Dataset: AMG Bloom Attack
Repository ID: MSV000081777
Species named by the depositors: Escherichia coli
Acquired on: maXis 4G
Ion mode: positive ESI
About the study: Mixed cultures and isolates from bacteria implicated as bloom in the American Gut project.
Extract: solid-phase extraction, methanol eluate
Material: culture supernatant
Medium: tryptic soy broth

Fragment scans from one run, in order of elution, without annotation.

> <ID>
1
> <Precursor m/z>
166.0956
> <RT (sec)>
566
idx,m/z,Height
1,124.0841,999
2,166.0958,524
3,125.0820,222
4,126.0866,68
5,150.1021,60
6,148.0843,57
7,149.0647,57
8,137.1046,54
9,120.0787,43
10,120.9768,43
$$$$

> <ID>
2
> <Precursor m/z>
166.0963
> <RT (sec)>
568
idx,m/z,Height
1,166.0949,999
2,124.0868,629
3,125.0784,209
4,120.0784,155
5,80.9452,133
6,149.0670,104
7,138.1029,63
8,122.0807,60
9,124.0659,38
$$$$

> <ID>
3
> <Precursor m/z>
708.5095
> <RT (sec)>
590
idx,m/z,Height
1,663.4500,999
2,495.2635,597
3,664.4543,493
4,607.3901,311
5,439.2017,280
6,327.0729,197
7,383.1362,189
8,496.2661,158
9,551.3190,114
10,665.4608,105
11,251.0461,104
12,440.2036,79
13,608.3906,74
14,708.5181,64
15,384.1343,57
$$$$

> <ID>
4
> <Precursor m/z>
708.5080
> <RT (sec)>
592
idx,m/z,Height
1,663.4489,999
2,664.4541,427
3,495.2628,409
4,607.3881,287
5,439.2004,203
6,327.0750,142
7,496.2662,115
8,551.3258,112
9,383.1382,93
10,608.3906,79
11,665.4589,77
12,708.5085,68
13,440.2029,61
14,251.0450,61
$$$$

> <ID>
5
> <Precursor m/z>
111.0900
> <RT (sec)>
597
idx,m/z,Height
1,111.0887,999
2,106.0162,282
3,98.0021,197
4,78.0306,186
5,97.1169,69
$$$$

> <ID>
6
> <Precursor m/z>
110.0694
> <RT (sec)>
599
idx,m/z,Height
1,110.0692,999
2,107.0107,149
3,97.0088,126
$$$$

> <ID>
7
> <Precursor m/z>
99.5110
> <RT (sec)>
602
idx,m/z,Height
1,97.0086,999
2,88.0021,316
3,98.0064,122
4,78.9992,63
5,83.9954,47
6,86.9872,47
7,89.0057,47
8,94.9403,47
9,97.0863,43
10,79.9961,41
$$$$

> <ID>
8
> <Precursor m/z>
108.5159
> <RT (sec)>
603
idx,m/z,Height
1,87.0026,999
2,96.0081,901
3,97.0082,453
4,88.0029,189
5,86.0045,176
6,95.0114,115
7,106.0162,84
8,105.0126,59
9,94.0104,54
10,96.0334,52
11,91.0526,43
12,107.0116,43
$$$$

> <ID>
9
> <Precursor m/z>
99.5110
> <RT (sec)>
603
idx,m/z,Height
1,97.0079,999
2,88.0021,301
3,96.0074,120
4,87.0036,71
5,98.0064,54
$$$$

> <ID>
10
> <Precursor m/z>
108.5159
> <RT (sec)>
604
idx,m/z,Height
1,87.0031,999
2,96.0069,719
3,105.0128,199
4,95.0101,66
5,106.0124,64
6,99.9478,59
7,88.0036,55
8,86.0067,44
$$$$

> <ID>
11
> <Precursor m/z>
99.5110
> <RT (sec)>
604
idx,m/z,Height
1,97.0084,999
2,87.0030,896
3,96.0079,750
4,88.0036,298
5,98.0060,139
6,74.9356,117
7,89.0015,71
8,92.9993,57
9,90.9421,53
10,83.9972,51
11,77.9994,46
$$$$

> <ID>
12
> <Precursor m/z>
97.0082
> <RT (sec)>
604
idx,m/z,Height
1,87.0032,999
2,90.9443,67
$$$$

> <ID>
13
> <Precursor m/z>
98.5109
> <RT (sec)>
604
idx,m/z,Height
1,96.0078,999
2,87.0031,697
3,77.9975,121
4,88.0028,84
5,90.9438,50
6,97.0095,49
7,86.0047,48
$$$$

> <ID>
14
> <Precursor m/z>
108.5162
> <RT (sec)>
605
idx,m/z,Height
1,87.0033,999
2,96.0081,894
3,95.0109,177
4,77.9978,169
5,105.0132,132
$$$$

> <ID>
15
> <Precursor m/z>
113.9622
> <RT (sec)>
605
idx,m/z,Height
1,90.9466,999
2,113.9628,692
3,108.9570,330
4,100.9428,177
5,108.0078,90
6,89.9996,63
7,99.0045,53
8,109.0080,43
$$$$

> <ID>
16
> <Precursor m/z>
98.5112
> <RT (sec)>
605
idx,m/z,Height
1,87.0034,999
2,96.0078,919
3,97.0098,245
4,86.0049,70
5,77.9980,64
6,90.9454,50
$$$$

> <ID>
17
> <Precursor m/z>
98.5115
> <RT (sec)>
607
idx,m/z,Height
1,96.0091,999
2,87.0035,793
3,77.9979,73
4,97.0097,56
5,95.0069,51
$$$$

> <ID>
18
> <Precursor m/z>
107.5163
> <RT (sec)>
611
idx,m/z,Height
1,86.0067,999
2,95.0111,568
3,87.0025,456
4,96.0090,270
5,105.0135,216
6,98.0128,201
7,88.9333,94
8,82.9967,79
9,77.9984,55
10,89.9369,50
$$$$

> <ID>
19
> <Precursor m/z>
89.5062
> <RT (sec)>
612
idx,m/z,Height
1,87.0036,999
2,86.0058,77
$$$$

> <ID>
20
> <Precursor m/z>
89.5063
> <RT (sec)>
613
idx,m/z,Height
1,87.0030,999
2,77.9993,80
$$$$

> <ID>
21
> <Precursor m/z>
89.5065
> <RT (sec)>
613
idx,m/z,Height
1,87.0035,999
2,86.0066,65
3,77.9973,59
$$$$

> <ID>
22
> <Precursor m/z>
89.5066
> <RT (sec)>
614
idx,m/z,Height
1,87.0033,999
2,86.0074,73
3,77.9988,52
$$$$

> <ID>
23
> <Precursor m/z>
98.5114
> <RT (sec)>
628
idx,m/z,Height
1,96.0090,999
2,87.0040,546
3,88.0020,91
$$$$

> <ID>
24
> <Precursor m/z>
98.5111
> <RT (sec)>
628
idx,m/z,Height
1,87.0029,999
2,96.0075,799
3,91.8590,104
4,88.0093,71
5,89.9600,59
$$$$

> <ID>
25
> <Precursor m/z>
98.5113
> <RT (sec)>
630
idx,m/z,Height
1,87.0042,999
2,96.0081,370
$$$$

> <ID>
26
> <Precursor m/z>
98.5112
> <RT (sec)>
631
idx,m/z,Height
1,96.0095,999
2,87.0044,571
3,86.0923,93
4,88.9985,55
$$$$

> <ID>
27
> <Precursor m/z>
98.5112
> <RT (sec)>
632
idx,m/z,Height
1,96.0087,999
2,87.0026,662
3,78.0016,100
4,97.0067,68
5,76.9965,51
6,86.0070,44
$$$$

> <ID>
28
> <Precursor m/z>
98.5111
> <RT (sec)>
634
idx,m/z,Height
1,96.0073,999
2,87.0039,521
3,95.0087,94
4,96.0779,41
$$$$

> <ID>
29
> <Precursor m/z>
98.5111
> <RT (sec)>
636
idx,m/z,Height
1,87.0021,999
2,96.0077,539
3,90.9487,181
4,74.9476,101
5,97.0035,98
$$$$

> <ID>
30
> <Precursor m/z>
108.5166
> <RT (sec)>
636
idx,m/z,Height
1,87.0032,999
2,96.0088,742
3,105.0129,119
$$$$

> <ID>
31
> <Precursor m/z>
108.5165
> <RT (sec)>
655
idx,m/z,Height
1,87.0029,999
2,96.0097,813
3,77.9968,290
4,95.0092,143
5,104.0145,111
6,99.0129,103
7,105.0132,99
8,87.1218,48
$$$$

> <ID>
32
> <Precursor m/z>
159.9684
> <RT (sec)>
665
idx,m/z,Height
1,135.9422,999
2,146.9599,689
3,128.9481,647
4,153.9559,389
5,90.9495,296
6,113.9598,273
7,89.9388,213
8,136.9495,194
9,134.9822,190
10,102.9470,176
11,88.9753,162
12,83.9431,157
13,145.9577,153
14,113.9450,148
15,141.9630,143
16,135.0567,134
17,96.9678,130
18,76.9206,116
19,149.9851,116
20,105.9370,97
21,131.9755,92
22,130.0644,88
$$$$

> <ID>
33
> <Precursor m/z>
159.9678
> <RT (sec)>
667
idx,m/z,Height
1,128.9505,999
2,146.9592,426
3,135.9441,252
4,113.9640,219
5,153.9518,162
6,159.9701,162
7,150.9830,150
8,129.9470,142
9,90.9479,130
10,145.0564,130
11,126.9567,126
12,128.9292,118
13,132.9777,114
14,131.9753,110
15,115.0553,106
16,150.9605,106
17,131.9494,97
18,134.9603,93
19,100.9346,89
20,117.9607,89
21,117.0669,85
22,117.9350,85
$$$$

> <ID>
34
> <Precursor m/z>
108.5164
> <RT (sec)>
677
idx,m/z,Height
1,96.0095,999
2,87.0034,621
3,95.0109,162
4,86.0036,113
5,91.0281,103
6,97.0108,71
$$$$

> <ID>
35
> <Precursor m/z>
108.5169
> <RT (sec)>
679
idx,m/z,Height
1,87.0034,999
2,96.0072,633
3,87.1004,108
4,98.0121,97
5,105.8624,79
6,95.0092,76
7,85.9986,73
8,90.9043,64
9,105.0105,59
10,98.9455,56
11,98.9740,44
$$$$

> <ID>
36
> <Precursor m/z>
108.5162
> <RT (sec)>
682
idx,m/z,Height
1,87.0031,999
2,96.0076,786
3,86.0036,110
4,105.0148,83
5,99.0139,76
6,95.0124,74
7,84.9900,65
8,85.0073,63
9,99.9479,63
$$$$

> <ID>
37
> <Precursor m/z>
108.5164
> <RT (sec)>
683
idx,m/z,Height
1,87.0032,999
2,96.0074,865
3,105.0123,205
4,86.0049,130
5,95.0070,115
6,98.0342,95
7,99.0508,87
$$$$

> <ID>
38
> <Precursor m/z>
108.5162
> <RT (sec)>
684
idx,m/z,Height
1,87.0044,999
2,96.0077,652
3,97.0089,136
4,105.0089,133
5,78.0031,112
6,99.0139,85
7,106.0130,85
8,90.8994,78
$$$$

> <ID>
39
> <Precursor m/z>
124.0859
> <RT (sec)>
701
idx,m/z,Height
1,124.0840,999
2,99.9491,279
3,100.9421,179
4,115.9624,143
5,108.0490,125
6,83.0618,93
$$$$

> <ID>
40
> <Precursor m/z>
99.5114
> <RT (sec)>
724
idx,m/z,Height
1,97.0095,999
2,88.0037,294
3,98.0070,210
4,95.9508,95
$$$$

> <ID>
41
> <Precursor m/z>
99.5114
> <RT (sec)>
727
idx,m/z,Height
1,97.0075,999
2,88.0033,450
3,96.0076,242
4,98.0062,203
5,87.0029,98
6,89.0004,95
7,78.9979,78
8,92.9484,46
$$$$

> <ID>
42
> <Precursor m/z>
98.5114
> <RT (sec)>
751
idx,m/z,Height
1,96.0089,999
2,87.0016,978
3,83.9908,146
4,82.9942,125
$$$$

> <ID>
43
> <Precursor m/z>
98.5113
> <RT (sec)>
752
idx,m/z,Height
1,87.0043,999
2,96.0094,779
3,97.0109,95
4,90.9463,88
5,88.0204,57
6,88.9494,41
$$$$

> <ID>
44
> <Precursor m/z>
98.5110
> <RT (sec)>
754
idx,m/z,Height
1,96.0095,999
2,87.0030,850
3,90.9479,111
4,86.0053,105
5,88.0057,67
6,97.0068,61
7,77.9947,57
8,95.9853,57
9,95.0122,44
$$$$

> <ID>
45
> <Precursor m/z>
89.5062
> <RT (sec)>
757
idx,m/z,Height
1,87.0032,999
2,86.0056,182
$$$$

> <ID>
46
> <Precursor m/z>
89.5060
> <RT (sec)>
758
idx,m/z,Height
1,87.0028,999
2,86.0067,124
3,77.9988,116
$$$$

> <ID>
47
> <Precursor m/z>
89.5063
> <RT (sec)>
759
idx,m/z,Height
1,87.0034,999
2,78.0006,95
3,82.9942,55
4,86.0073,53
$$$$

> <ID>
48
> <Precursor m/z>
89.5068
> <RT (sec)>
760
idx,m/z,Height
1,87.0037,999
2,86.0056,64
3,77.9985,57
$$$$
